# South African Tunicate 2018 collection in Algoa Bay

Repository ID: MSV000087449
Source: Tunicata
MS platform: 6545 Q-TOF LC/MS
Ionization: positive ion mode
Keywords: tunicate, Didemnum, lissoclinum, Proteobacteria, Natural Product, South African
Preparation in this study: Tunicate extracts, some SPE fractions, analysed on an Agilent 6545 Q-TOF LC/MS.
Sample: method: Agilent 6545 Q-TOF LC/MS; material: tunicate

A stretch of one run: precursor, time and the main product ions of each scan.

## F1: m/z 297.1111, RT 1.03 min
105.068 999; 91.053 659
153.068 570; 154.076 506
60.079 430; 82.066 395
165.067 385; 128.061 366
102.091 333; 242.083 299
131.086 248; 130.078 241
199.107 239; 179.088 221
77.039 181; 170.095 148
178.072 121; 135.096 110
265.158 85; 79.905 42

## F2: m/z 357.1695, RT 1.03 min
161.970 999; 275.115 346
82.013 258; 163.967 209
162.972 145; 276.118 83
297.111 77; 277.114 66
177.146 46; 316.143 45
83.014 44; 82.944 42

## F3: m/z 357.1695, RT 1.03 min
82.013 999; 83.016 215
84.012 143; 95.086 53
130.075 42; 55.054 40
65.039 40

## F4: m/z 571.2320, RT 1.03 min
297.110 999; 571.230 422
298.112 174; 142.938 127
299.109 87; 300.111 40

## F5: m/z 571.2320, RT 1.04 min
142.938 999; 169.986 431
280.061 226; 155.087 223
116.070 221; 81.068 212
345.961 170; 171.011 120
408.979 119; 453.260 109
224.053 89; 179.082 88
101.046 74; 297.109 49

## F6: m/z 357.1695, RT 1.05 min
82.013 999; 83.014 157
84.011 108; 161.971 84
82.944 44

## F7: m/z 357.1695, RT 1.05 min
82.013 999; 83.014 179
84.011 120; 56.965 52
183.082 44; 81.070 43

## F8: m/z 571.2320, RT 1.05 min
297.112 999; 571.231 371
298.116 133; 57.070 55
391.028 51; 418.061 45

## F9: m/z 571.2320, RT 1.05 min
142.938 999; 297.110 626
144.938 211; 298.113 169
161.041 126; 109.044 125
299.108 124; 197.099 97
70.065 86; 222.047 71
55.053 70; 433.048 67
308.844 67; 291.014 65
137.970 62; 116.048 60

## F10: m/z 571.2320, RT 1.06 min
102.011 999; 311.907 946
160.033 904; 142.940 878
308.196 714; 223.046 637
151.076 577; 102.943 519
155.056 483; 96.982 459
136.921 418; 211.940 320
279.864 317; 96.997 301
308.217 267; 441.066 223
289.941 211; 73.064 206
473.182 195; 106.005 139
158.899 122

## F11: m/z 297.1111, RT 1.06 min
142.938 999; 297.110 336
144.934 82; 145.099 81
137.044 79; 267.114 61
186.058 58; 230.857 48
254.196 44; 136.063 43
71.049 43

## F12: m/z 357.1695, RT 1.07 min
161.970 999; 275.116 251
82.013 242; 163.967 238
162.972 155; 276.117 113
195.159 107; 84.011 95
316.143 89; 297.110 77
83.015 76; 164.919 68
299.107 66; 156.091 46
168.964 45; 179.982 43

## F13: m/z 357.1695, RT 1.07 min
82.014 999; 83.014 362
84.011 215; 120.943 116
161.970 105; 57.070 66
143.083 43; 55.017 40

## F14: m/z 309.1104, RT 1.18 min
142.938 999; 144.933 172
80.948 137; 70.064 91
62.981 66; 240.037 63
146.980 63; 208.024 60
167.085 47

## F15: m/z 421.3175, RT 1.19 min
57.069 999; 98.983 288
58.073 280; 209.127 261
260.152 248; 275.176 214
146.927 187; 98.933 178
134.079 168; 146.970 149
191.119 147; 82.943 146
72.051 140; 71.087 138
108.082 123; 188.044 113
128.962 107; 65.983 105
197.133 101; 140.916 99
219.128 87; 55.057 54

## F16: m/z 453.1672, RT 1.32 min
166.063 999; 231.971 758
98.961 672; 234.083 669
86.095 632; 281.081 620
87.100 589; 89.059 551
312.266 524; 77.061 465
284.116 423; 111.028 404
237.095 336; 278.089 312
294.868 272; 80.948 240
282.878 239; 276.823 175
123.080 147; 124.999 142
277.811 67; 237.122 54

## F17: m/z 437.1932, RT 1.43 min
310.113 999; 85.102 967
76.039 714; 437.195 519
291.981 229; 86.095 203
287.898 197

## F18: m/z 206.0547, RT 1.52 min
79.053 999; 55.935 724
75.073 290; 82.053 105

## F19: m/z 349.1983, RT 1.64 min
129.068 999; 68.981 933
67.055 677; 195.115 433
56.965 376; 92.045 339
258.853 263; 173.081 177
128.063 169; 265.105 133
153.068 116

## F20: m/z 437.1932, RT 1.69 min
228.119 999; 367.190 980
392.038 924; 267.919 873
58.960 864; 260.184 722
272.963 659; 335.172 627
86.097 620; 418.180 421
287.038 367; 169.986 274
144.061 181; 197.133 145
335.222 135; 249.079 101

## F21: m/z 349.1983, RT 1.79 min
257.190 999; 223.201 991
308.191 798; 270.997 764
309.199 736; 287.203 717
271.167 707; 313.826 630
189.900 625; 295.793 544
174.939 490; 87.043 460
200.996 429; 303.862 342
184.014 273; 271.203 233
313.071 200; 309.234 76

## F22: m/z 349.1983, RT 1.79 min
84.960 999; 71.072 752
206.898 630; 211.147 610
192.150 473; 205.900 430
284.102 383; 93.068 289
226.181 252; 260.120 233
293.130 229; 55.934 225
199.001 192; 209.132 136
200.027 133; 177.062 94
189.102 43

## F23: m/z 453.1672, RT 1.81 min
104.105 999; 175.108 910
198.958 869; 95.083 461
192.183 418; 89.059 375
392.035 323; 244.917 266
80.946 188; 331.240 186
288.806 177; 133.069 118
155.073 71

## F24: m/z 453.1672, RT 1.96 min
104.013 999; 178.903 903
121.100 668; 187.832 381
142.937 352; 288.894 327
88.995 243; 91.054 179
83.048 150; 264.022 102
89.006 50

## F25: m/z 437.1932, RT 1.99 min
437.194 999; 191.141 115
117.017 84; 102.065 70
177.109 70; 378.050 69
86.096 67; 317.137 65
414.933 64; 395.246 61
276.877 56; 82.945 52
355.187 51; 394.252 50
147.074 46; 326.103 45
374.247 41; 303.120 38
71.084 33; 87.045 23
404.306 13; 365.805 13

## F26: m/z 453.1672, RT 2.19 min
87.043 999; 237.006 929
120.080 826; 193.932 655
116.044 650; 221.963 636
209.162 527; 264.066 493
88.051 423; 89.057 395
413.194 391; 357.170 380
340.192 368; 137.057 225
215.038 196; 351.196 182
290.042 172; 283.043 137
209.182 107; 193.960 92
227.962 79

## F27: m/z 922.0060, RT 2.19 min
922.011 999; 677.975 190
789.988 174; 565.960 129
790.987 117; 321.931 98
248.999 97; 720.970 93
107.084 91; 359.945 89
319.940 72; 331.972 69
341.931 68; 484.990 62
769.992 61; 453.957 59
905.576 55; 454.924 51
237.975 43; 566.946 37
236.144 35; 721.016 23

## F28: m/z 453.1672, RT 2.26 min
453.166 999; 200.076 552
351.292 533; 217.159 460
64.977 289; 393.242 220
393.147 209; 409.184 188
320.119 140; 435.142 128
439.052 103; 319.213 94
322.175 73; 347.173 37

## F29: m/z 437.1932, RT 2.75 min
189.000 999; 70.065 956
57.069 630; 128.061 376
89.059 374; 167.084 275
98.982 265; 198.183 256
151.076 213; 72.936 196
219.005 88; 189.036 51

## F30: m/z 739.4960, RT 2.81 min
739.495 999; 184.071 240
328.324 228; 301.270 188
655.340 154; 722.509 112
642.863 104; 561.688 101
706.286 89; 682.486 88
625.181 73; 699.311 69
285.276 39; 690.051 35
133.083 30

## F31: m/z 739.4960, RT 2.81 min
739.500 999; 89.059 319
133.083 283; 146.981 227
148.122 175; 630.063 173
184.072 145; 529.730 143
538.485 125; 200.096 118
588.776 107; 177.113 102
393.210 48; 596.044 33
620.072 27; 89.081 17

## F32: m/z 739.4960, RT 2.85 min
739.491 999; 133.087 309
89.059 286; 354.241 203
83.083 181; 470.050 161
353.234 161; 409.254 138
184.072 134; 331.054 126
569.318 126; 585.850 111
568.789 64; 73.027 47
510.012 17

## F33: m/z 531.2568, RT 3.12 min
531.255 999; 177.112 408
133.087 351; 204.878 232
265.165 191; 420.801 184
425.192 167; 235.129 140
140.067 136; 142.936 128
513.171 118; 497.766 116
467.204 111; 393.101 106
400.227 95; 393.334 93
361.782 86; 164.918 61
163.094 51; 473.054 35
207.124 32

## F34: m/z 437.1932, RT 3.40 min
224.138 999; 437.188 985
266.281 347; 323.830 294
260.072 279; 265.181 231
117.016 197

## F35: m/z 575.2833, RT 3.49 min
575.282 999; 89.059 248
87.044 219; 277.216 182
133.084 130; 177.110 125
214.129 78; 240.241 62
191.089 57; 332.924 52
419.226 47; 103.036 46
255.159 40; 561.316 39
463.968 38; 473.265 38
304.910 33; 491.115 29
456.194 25; 133.147 12

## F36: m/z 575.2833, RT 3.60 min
575.281 999; 133.086 217
223.197 164; 102.068 158
561.321 141; 177.114 113
489.797 112; 542.257 99
103.039 97; 295.174 83
496.247 68; 353.221 62
498.221 62; 309.197 58
259.149 57; 459.275 36
498.032 31; 71.083 31
495.311 26; 537.133 21
456.335 15; 517.202 14

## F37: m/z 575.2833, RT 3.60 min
575.281 999; 455.333 474
456.340 284; 103.038 257
384.129 144; 80.949 140
236.059 125; 256.094 112
87.041 105; 457.340 98
60.052 94; 455.190 84
89.057 83; 474.075 69
99.047 66; 495.218 28

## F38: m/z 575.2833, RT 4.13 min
103.040 999; 82.064 629
73.032 628; 387.198 513
341.996 368; 191.028 362
142.936 357; 395.217 330
199.973 326; 265.097 304
178.021 301; 133.024 281
195.060 225; 164.918 196
83.013 151; 299.143 137
209.177 102; 69.072 46

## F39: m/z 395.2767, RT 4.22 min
119.084 999; 91.054 540
167.063 419; 243.067 292
168.963 279; 55.055 258
269.857 250; 104.061 225
147.970 197; 117.071 52
261.088 44

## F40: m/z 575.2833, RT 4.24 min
206.836 999; 472.324 678
167.995 621; 164.920 558
70.073 531; 103.041 530
239.086 514; 142.939 468
138.127 412; 151.033 402
133.083 378; 169.960 301
437.235 251; 471.327 241
309.127 208; 461.058 162
257.011 43

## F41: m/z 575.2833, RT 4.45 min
575.284 999; 103.037 141
89.059 126; 133.084 108
99.987 99; 282.154 99
57.069 92; 169.959 77
133.063 77; 177.110 66
69.070 48; 531.708 47
455.335 45; 133.107 43
121.084 38; 409.106 32
324.887 30; 481.374 26
496.239 21; 265.259 19
331.194 18; 175.095 16

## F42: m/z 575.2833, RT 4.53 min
575.283 999; 175.093 92
133.086 88; 523.196 51
95.084 47; 304.127 43
177.109 40; 163.099 33
71.048 27; 455.333 25
89.059 17; 532.319 15
481.370 12; 265.164 12
561.301 11; 286.178 11
538.542 10; 323.173 10
536.250 10; 285.117 7

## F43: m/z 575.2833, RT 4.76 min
142.937 999; 239.086 535
143.082 500; 97.064 455
86.097 433; 100.991 401
81.069 389; 275.051 387
151.035 352; 107.008 300
266.281 229; 255.115 201
164.924 171; 367.135 157
62.982 147; 205.103 130
73.063 89; 451.301 88
132.090 64; 319.228 50

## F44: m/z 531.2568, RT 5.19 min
531.257 999; 89.058 150
177.110 101; 80.055 87
191.091 81; 318.883 68
133.085 67; 411.158 66
491.167 46; 102.065 39
155.100 38; 103.036 37
175.095 35; 471.278 32
510.716 25; 473.326 24
451.293 23; 503.299 20
517.289 19; 393.335 19
134.091 19; 411.315 13

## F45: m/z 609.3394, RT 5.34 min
609.340 999; 89.059 20
270.279 13; 87.044 9
111.117 9; 500.972 9
71.084 9; 101.059 8
186.927 8; 83.086 7
184.072 7; 327.291 7
240.268 6; 75.045 5

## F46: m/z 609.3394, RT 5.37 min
609.339 999; 85.101 20
381.293 18; 57.070 18
204.087 17; 83.083 16
71.085 16; 186.979 16
184.071 14; 190.122 14
510.259 13; 163.098 12
333.207 12; 592.355 12
270.277 10; 89.058 10
269.226 9; 135.117 9
97.100 8; 369.872 8
133.086 7; 87.044 7

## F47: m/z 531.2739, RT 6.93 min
119.085 999; 133.063 129
120.089 101; 103.040 87
235.146 51; 86.097 46
133.087 44; 91.051 41

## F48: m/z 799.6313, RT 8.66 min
184.073 999; 799.630 765
741.558 91; 740.556 88
185.076 85; 86.096 73
617.569 47

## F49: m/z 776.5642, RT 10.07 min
776.564 999; 184.075 64
355.065 45; 73.047 43
446.120 38; 371.098 35
297.086 34; 380.350 34
553.565 26; 281.051 24
381.312 21; 633.416 21
482.236 20; 504.103 20
223.063 20; 503.106 19
551.498 17; 521.129 17
357.064 17; 432.089 16
117.089 16; 447.117 16

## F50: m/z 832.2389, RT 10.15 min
355.068 999; 281.052 718
356.068 530; 357.071 434
221.084 393; 283.048 244
832.242 196; 504.109 146
207.029 144; 295.108 137
73.046 119; 415.036 118
429.088 106; 448.280 103
282.052 91; 577.126 89
86.095 86; 817.200 78
430.091 75; 503.102 72
774.512 69; 471.380 64

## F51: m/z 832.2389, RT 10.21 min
355.071 999; 356.069 477
221.085 367; 281.051 356
832.240 273; 357.067 263
429.086 178; 147.063 157
341.014 134; 207.031 123
89.058 107; 319.186 101
431.085 92; 222.082 90
173.128 86; 503.110 84
520.140 74; 577.128 71
283.048 71; 504.106 71
774.508 67; 417.029 64

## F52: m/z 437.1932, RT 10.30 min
437.190 999; 267.053 884
381.166 578; 57.071 450
184.033 436; 311.293 396
185.041 359; 119.087 288
69.070 252

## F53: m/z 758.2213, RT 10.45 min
281.051 999; 504.106 427
429.088 399; 503.107 398
758.220 374; 221.083 372
355.071 321; 430.089 302
415.037 238; 431.088 207
282.052 156; 505.105 145
341.016 123; 73.046 119
283.049 103; 342.018 101
222.086 100; 147.066 95
295.103 82; 207.033 79
356.068 65; 416.039 63

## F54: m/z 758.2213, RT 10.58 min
281.051 999; 503.106 529
282.051 439; 758.221 350
504.109 319; 221.085 187
505.107 180; 429.088 175
355.067 150; 431.085 141
430.088 139; 283.048 129
341.018 125; 73.046 113
222.083 90; 415.034 90
357.065 82; 295.102 71
342.019 67; 356.069 67
416.032 55; 207.031 55

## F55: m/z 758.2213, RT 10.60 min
281.051 999; 429.086 388
503.107 360; 147.065 360
758.220 330; 505.103 329
355.071 253; 283.048 235
341.018 209; 282.052 183
221.084 175; 504.112 148
356.069 128; 342.014 116
430.086 113; 184.071 94
207.032 65; 415.034 65
222.086 61; 431.091 55
416.046 54; 357.066 50

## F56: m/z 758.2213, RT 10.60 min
147.066 999; 281.051 708
341.017 604; 73.046 600
221.084 590; 207.032 323
282.051 274; 415.032 181
342.016 175; 355.071 169
343.016 167; 326.965 164
283.048 161; 148.067 122
74.046 108; 417.031 95
356.071 70; 208.031 69
321.243 68; 81.068 61
221.129 60; 430.085 58

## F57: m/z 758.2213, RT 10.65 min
281.051 999; 429.088 659
503.108 495; 758.227 478
295.103 283; 148.067 268
283.054 258; 504.114 241
341.016 220; 266.997 210
355.070 208; 221.082 166
432.078 163; 445.120 149
743.198 146; 184.073 129
505.110 128; 506.108 124
431.086 115; 223.081 108
668.586 101; 147.062 101

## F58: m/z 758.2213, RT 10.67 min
147.064 999; 73.046 878
281.051 862; 341.015 571
355.066 268; 207.034 259
342.019 227; 57.070 225
283.049 219; 295.101 217
221.082 208; 74.047 203
208.033 183; 267.998 142
343.037 136; 266.998 126
343.018 116; 310.311 113
268.998 98; 401.341 87
260.123 85; 173.095 82

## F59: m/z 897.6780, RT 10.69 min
897.679 999; 591.566 113
609.529 66; 585.523 50
853.649 37; 537.446 36
578.286 34; 865.686 28
617.513 13; 609.565 12
277.214 10

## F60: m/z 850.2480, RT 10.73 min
371.099 999; 355.068 740
446.121 372; 445.120 357
356.069 348; 372.100 247
429.088 209; 223.062 179
281.050 163; 448.114 136
520.139 119; 816.213 101
579.501 97; 342.014 96
504.104 93; 431.098 84
389.107 80; 282.055 77
299.080 73; 447.117 72
523.457 71; 357.072 67
